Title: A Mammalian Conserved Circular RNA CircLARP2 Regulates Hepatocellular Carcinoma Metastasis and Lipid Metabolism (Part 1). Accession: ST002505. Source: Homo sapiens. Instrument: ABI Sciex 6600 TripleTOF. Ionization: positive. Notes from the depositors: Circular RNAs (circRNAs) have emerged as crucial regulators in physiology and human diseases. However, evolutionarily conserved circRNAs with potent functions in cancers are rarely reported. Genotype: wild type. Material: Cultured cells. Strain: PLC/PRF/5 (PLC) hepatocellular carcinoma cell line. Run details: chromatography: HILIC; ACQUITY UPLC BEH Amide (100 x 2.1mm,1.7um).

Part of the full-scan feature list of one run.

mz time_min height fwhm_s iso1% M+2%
870.757 17.74 1.4e7 7 - -
791.747 17.74 1.3e7 6 - -
962.851 17.74 9.9e6 7 77 -
1032.893 17.74 9.7e6 6 73 -
843.779 17.74 9.3e6 7 70 -
970.876 17.74 8.4e6 6 65 -
947.802 17.74 5.4e6 5 51 -
787.713 17.74 5.4e6 5 50 -
985.817 17.74 3.6e6 7 79 -
925.839 17.74 3.5e6 8 - -
843.739 17.74 3.5e6 7 - -
829.703 17.74 2.6e6 4 68 -
1712.530 17.74 2.3e6 3 102 -
865.761 17.76 1.8e7 6 60 -
627.534 17.76 1.6e7 9 43 -
338.341 17.76 3.0e6 12 - -
615.569 17.76 2.9e6 7 - -
851.745 17.76 2.1e6 3 - -
943.801 17.76 1.4e6 5 - -
653.549 17.77 1.6e7 6 43 -
679.565 17.77 1.2e7 4 64 -
846.789 17.77 1.0e7 4 70 -
968.863 17.77 9.0e6 4 75 -
820.774 17.77 6.0e6 4 56 -
872.806 17.77 5.9e6 4 - -
383.366 17.77 5.3e6 3 - -
695.575 17.77 3.7e6 4 - -
898.822 17.77 3.3e6 7 - -
615.534 17.77 2.6e6 6 - -
1324.186 17.78 1.7e7 3 105 49
870.862 17.78 2.5e6 4 - -
699.603 17.78 2.3e6 2 - -
613.555 17.79 9.7e6 5 42 -
1305.216 17.79 2.9e6 6 - -
912.836 17.80 1.8e7 13 70 -
651.607 17.80 8.7e6 5 60 -
663.606 17.80 4.2e6 4 - -
381.351 17.80 3.7e6 5 - -
202.167 17.80 3.3e6 6 - -
919.807 17.80 2.8e6 2 - -
